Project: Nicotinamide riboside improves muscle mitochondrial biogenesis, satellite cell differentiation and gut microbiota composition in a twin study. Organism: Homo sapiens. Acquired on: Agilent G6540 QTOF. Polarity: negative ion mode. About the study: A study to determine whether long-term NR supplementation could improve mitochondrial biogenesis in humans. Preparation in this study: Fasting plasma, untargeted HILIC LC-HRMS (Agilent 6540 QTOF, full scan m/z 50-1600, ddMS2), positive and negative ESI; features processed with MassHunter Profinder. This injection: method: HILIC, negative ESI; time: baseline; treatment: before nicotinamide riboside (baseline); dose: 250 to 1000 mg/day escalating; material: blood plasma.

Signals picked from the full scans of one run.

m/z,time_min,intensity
293.176,11.52,8.2e2
316.994,11.53,1.2e3
372.992,11.53,1.1e3
364.990,11.53,1.0e3
771.005,11.53,1.0e3
814.991,11.53,8.6e2
223.001,11.53,8.1e2
891.006,11.53,8.1e2
631.001,11.54,1.2e3
493.001,11.54,1.1e3
731.000,11.54,1.1e3
791.003,11.54,1.0e3
911.004,11.54,9.8e2
426.997,11.54,9.1e2
1035.005,11.54,8.2e2
608.997,11.55,1.2e3
665.003,11.55,1.1e3
508.990,11.56,1.2e3
624.999,11.56,1.0e3
462.991,11.56,9.9e2
957.005,11.56,9.4e2
532.996,11.57,1.3e3
334.990,11.57,1.2e3
682.995,11.57,1.2e3
494.997,11.57,1.2e3
789.003,11.57,9.6e2
794.997,11.57,9.3e2
955.008,11.57,8.1e2
627.002,11.58,1.2e3
520.996,11.58,1.2e3
647.000,11.58,1.1e3
312.992,11.58,1.1e3
701.002,11.58,1.1e3
757.010,11.58,8.7e2
594.991,11.59,1.1e3
694.993,11.59,1.0e3
330.994,11.59,1.0e3
699.008,11.59,9.2e2
913.005,11.59,9.1e2
943.012,11.59,8.3e2
638.992,11.60,1.2e3
630.996,11.60,1.1e3
787.001,11.60,1.0e3
478.994,11.60,1.0e3
460.992,11.60,9.3e2
284.994,11.60,8.0e2
729.003,11.61,1.2e3
681.001,11.61,1.2e3
591.001,11.61,1.1e3
927.014,11.61,1.0e3
755.003,11.61,9.7e2
719.007,11.61,8.6e2
747.005,11.61,8.2e2
775.001,11.62,1.2e3
689.004,11.62,1.1e3
230.989,11.62,1.0e3
753.004,11.62,9.4e2
671.004,11.62,9.4e2
782.998,11.62,8.0e2
631.005,11.63,1.0e3
779.001,11.63,9.9e2
756.999,11.63,9.3e2
492.997,11.64,1.2e3
528.998,11.64,1.1e3
460.997,11.64,1.0e3
825.005,11.64,1.0e3
801.005,11.64,9.4e2
879.002,11.64,9.0e2
404.997,11.65,1.2e3
444.989,11.65,1.2e3
737.011,11.65,9.3e2
901.007,11.65,7.9e2
388.991,11.66,1.3e3
250.995,11.66,1.2e3
288.999,11.66,1.2e3
428.999,11.66,1.2e3
455.002,11.66,1.1e3
482.999,11.66,1.1e3
883.009,11.66,9.6e2
835.002,11.66,8.6e2
894.990,11.66,8.1e2
749.000,11.67,1.2e3
601.001,11.67,1.2e3
923.006,11.67,1.1e3
805.004,11.67,1.0e3
683.007,11.67,1.0e3
621.003,11.67,1.0e3
236.981,11.67,1.0e3
703.009,11.67,9.8e2
291.008,11.67,9.4e2
885.005,11.67,9.1e2
905.003,11.67,8.7e2
655.000,11.68,1.3e3
556.995,11.68,1.1e3
457.001,11.68,1.1e3
370.994,11.68,1.1e3
652.997,11.68,9.8e2
987.008,11.68,8.0e2
448.996,11.69,1.2e3
362.993,11.69,1.2e3
278.989,11.69,1.2e3
786.997,11.69,8.7e2
933.006,11.69,8.2e2
336.993,11.70,1.2e3
512.999,11.70,1.1e3
510.992,11.70,1.1e3
583.002,11.70,1.0e3
899.009,11.70,9.9e2
821.004,11.70,9.6e2
798.998,11.70,8.7e2
941.007,11.70,8.4e2
669.003,11.71,1.2e3
378.996,11.71,1.2e3
829.005,11.71,1.1e3
850.997,11.71,9.8e2
871.001,11.71,9.6e2
272.997,11.71,9.1e2
719.003,11.71,8.1e2
839.004,11.72,1.0e3
841.009,11.72,1.0e3
808.998,11.72,8.1e2
352.993,11.73,1.1e3
330.994,11.73,1.0e3
865.004,11.73,9.5e2
182.990,11.73,9.0e2
800.998,11.73,8.9e2
861.003,11.73,8.2e2
226.996,11.74,1.3e3
304.991,11.75,1.2e3
553.001,11.75,1.2e3
436.992,11.75,1.2e3
844.987,11.75,9.0e2
875.004,11.75,8.5e2
757.004,11.76,1.1e3
625.003,11.76,1.1e3
781.004,11.76,8.8e2
804.998,11.76,8.6e2
324.992,11.77,1.2e3
594.998,11.77,1.2e3
576.999,11.77,1.2e3
342.987,11.77,1.2e3
739.007,11.77,1.1e3
478.992,11.77,1.1e3
380.992,11.77,1.1e3
831.006,11.77,1.1e3
728.995,11.77,9.9e2
651.007,11.77,9.5e2
424.993,11.78,1.3e3
302.988,11.78,1.2e3
652.998,11.78,1.2e3
771.010,11.78,1.1e3
364.995,11.78,9.4e2
510.999,11.78,8.5e2
590.997,11.79,1.2e3
675.001,11.79,1.1e3
665.000,11.79,1.1e3
691.002,11.79,1.1e3
284.994,11.79,1.1e3
410.990,11.79,1.1e3
807.009,11.79,1.1e3
608.990,11.79,9.6e2
903.010,11.79,8.9e2
819.006,11.79,8.7e2
538.996,11.80,1.2e3
360.992,11.80,1.1e3
639.002,11.80,1.1e3
558.996,11.80,1.1e3
550.993,11.80,1.1e3
773.006,11.80,1.1e3
288.997,11.80,9.2e2
280.991,11.80,8.7e2
575.006,11.80,8.5e2
1043.009,11.80,8.0e2
474.995,11.81,1.2e3
502.992,11.81,1.2e3
496.997,11.81,1.2e3
566.997,11.81,1.2e3
460.996,11.81,1.1e3
751.003,11.81,1.0e3
877.006,11.81,1.0e3
727.005,11.81,9.6e2
222.999,11.81,8.6e2
784.995,11.81,8.3e2
619.008,11.82,1.2e3
721.001,11.82,1.1e3
895.006,11.82,9.7e2
785.006,11.82,8.9e2
386.988,11.83,1.2e3
392.996,11.83,1.1e3
506.998,11.83,1.1e3
236.981,11.83,9.5e2
638.991,11.83,9.2e2
492.992,11.83,8.5e2
983.002,11.83,8.0e2
428.992,11.85,1.3e3
631.004,11.85,1.2e3
610.999,11.85,1.2e3
556.998,11.85,1.1e3
576.995,11.85,1.0e3
682.996,11.85,9.8e2
312.991,11.85,9.6e2
959.011,11.85,9.5e2
853.011,11.85,9.4e2
909.006,11.85,8.9e2
867.009,11.85,8.8e2
362.997,11.86,1.1e3
562.995,11.86,1.1e3
837.002,11.86,9.6e2
246.983,11.86,8.5e2
676.994,11.86,8.2e2
841.003,11.87,1.1e3
512.994,11.87,8.8e2
937.007,11.87,8.7e2
482.994,11.88,1.2e3
624.994,11.88,1.0e3
843.008,11.88,9.5e2
905.009,11.88,8.9e2
897.008,11.88,8.8e2
857.009,11.88,8.8e2
833.010,11.88,8.1e2
510.992,11.89,1.1e3
352.996,11.89,1.0e3
282.998,11.89,1.0e3
919.008,11.89,8.2e2
420.999,11.90,1.2e3
494.994,11.90,1.1e3
492.999,11.90,1.0e3
851.008,11.90,8.3e2
757.009,11.90,8.3e2
684.998,11.91,1.2e3
414.998,11.91,1.2e3
666.994,11.91,1.1e3
633.000,11.91,1.1e3
330.995,11.91,9.9e2
805.010,11.91,8.1e2
542.996,11.92,1.3e3
256.987,11.92,1.2e3
502.997,11.92,1.1e3
514.992,11.92,1.1e3
280.986,11.92,1.0e3
478.998,11.93,1.2e3
442.998,11.93,1.2e3
705.003,11.93,1.1e3
510.999,11.93,1.1e3
847.000,11.93,1.0e3
690.997,11.94,1.3e3
274.990,11.94,1.2e3
386.992,11.94,1.1e3
354.996,11.94,1.1e3
546.993,11.94,1.0e3
732.992,11.94,1.0e3
801.008,11.94,9.2e2
238.995,11.94,9.0e2
917.011,11.94,8.2e2
328.995,11.94,8.0e2
698.998,11.95,1.2e3
693.002,11.95,1.1e3
286.984,11.95,8.7e2
709.003,11.96,1.1e3
442.992,11.96,9.7e2
881.006,11.96,9.2e2
604.999,11.97,1.2e3
410.996,11.97,1.1e3
338.998,11.97,1.1e3
723.003,11.97,1.0e3
168.991,11.97,8.7e2
302.995,11.97,8.0e2
492.992,11.98,1.1e3
701.007,11.98,1.1e3
394.990,11.98,1.0e3
606.996,11.98,1.0e3
292.988,11.98,9.3e2
767.000,11.98,8.7e2
1027.011,11.98,8.6e2
510.995,11.99,1.2e3
601.000,11.99,1.1e3
703.003,11.99,1.1e3
513.002,11.99,1.1e3
316.995,11.99,1.0e3
783.007,11.99,9.9e2
320.995,11.99,9.9e2
609.000,12.00,1.2e3
304.997,12.00,1.1e3
476.991,12.00,1.1e3
696.997,12.00,1.0e3
224.996,12.01,8.2e2
901.005,12.01,8.1e2
535.002,12.02,1.2e3
552.994,12.02,1.2e3
398.997,12.02,1.1e3
485.002,12.02,1.1e3
352.994,12.02,1.1e3
660.998,12.02,1.0e3
312.990,12.02,8.1e2
781.009,12.02,8.0e2
807.000,12.02,8.0e2
446.996,12.03,1.2e3
805.014,12.03,9.9e2
869.005,12.03,8.7e2
379.000,12.04,1.2e3
559.000,12.04,1.2e3
579.002,12.04,1.2e3
679.003,12.04,1.1e3
341.001,12.04,1.0e3
831.020,12.04,7.9e2
373.001,12.05,1.2e3
691.005,12.05,1.2e3
623.001,12.05,1.2e3
680.999,12.05,1.1e3
665.005,12.05,1.1e3
727.007,12.05,1.0e3
743.003,12.05,1.0e3
424.996,12.06,1.2e3
726.999,12.06,1.2e3
907.009,12.06,9.0e2
935.003,12.06,8.8e2
512.995,12.06,8.4e2
254.989,12.06,8.4e2
428.996,12.07,1.2e3
442.996,12.07,1.2e3
612.999,12.07,1.1e3
348.993,12.07,1.1e3
627.005,12.07,1.1e3
861.006,12.07,8.4e2
222.999,12.07,8.3e2
905.013,12.08,8.8e2
983.010,12.08,8.1e2
582.998,12.09,1.2e3
576.999,12.09,1.2e3
581.004,12.09,1.1e3
827.006,12.09,1.0e3
842.996,12.09,7.9e2
537.006,12.10,1.3e3
494.999,12.10,1.3e3
755.001,12.10,1.1e3
801.001,12.10,1.1e3
731.002,12.10,1.0e3
328.990,12.10,9.6e2
334.988,12.10,9.4e2
783.001,12.10,8.7e2
601.006,12.11,1.1e3
496.995,12.11,1.0e3
538.997,12.12,1.3e3
280.983,12.12,1.2e3
414.997,12.12,1.2e3
506.999,12.12,1.1e3
322.992,12.12,1.0e3
498.993,12.12,9.5e2
838.999,12.12,8.4e2
394.989,12.13,1.2e3
472.996,12.13,1.2e3
664.998,12.13,1.1e3
360.988,12.13,1.1e3
688.996,12.13,8.6e2
650.999,12.14,1.1e3
247.000,12.14,1.1e3
460.999,12.14,1.1e3
955.012,12.14,1.0e3
1019.012,12.14,9.0e2
462.994,12.15,1.1e3
306.998,12.15,1.1e3
767.001,12.15,9.9e2
877.005,12.15,9.2e2
236.980,12.15,8.6e2
336.996,12.16,1.3e3
779.005,12.16,1.1e3
320.998,12.16,1.1e3
780.999,12.16,9.0e2
513.000,12.17,1.2e3
246.982,12.17,1.2e3
424.991,12.17,1.1e3
388.995,12.17,1.1e3
274.995,12.17,9.9e2
533.002,12.17,9.8e2
362.991,12.17,9.5e2
725.007,12.17,8.9e2
805.003,12.17,8.6e2
248.998,12.17,8.2e2
466.997,12.18,1.2e3
733.008,12.18,1.0e3
759.002,12.18,1.0e3
316.994,12.18,1.0e3
280.986,12.18,9.4e2
730.996,12.18,9.2e2
446.999,12.18,8.4e2
444.997,12.19,1.2e3
288.995,12.19,9.8e2
839.011,12.19,9.0e2
941.006,12.19,7.9e2
643.000,12.20,1.2e3
775.006,12.20,1.0e3
291.001,12.20,9.3e2
312.988,12.20,8.8e2
626.998,12.21,1.3e3
354.992,12.21,1.2e3
701.002,12.21,1.2e3
283.002,12.21,8.1e2
653.002,12.22,1.0e3
316.988,12.22,8.9e2
843.008,12.22,8.4e2
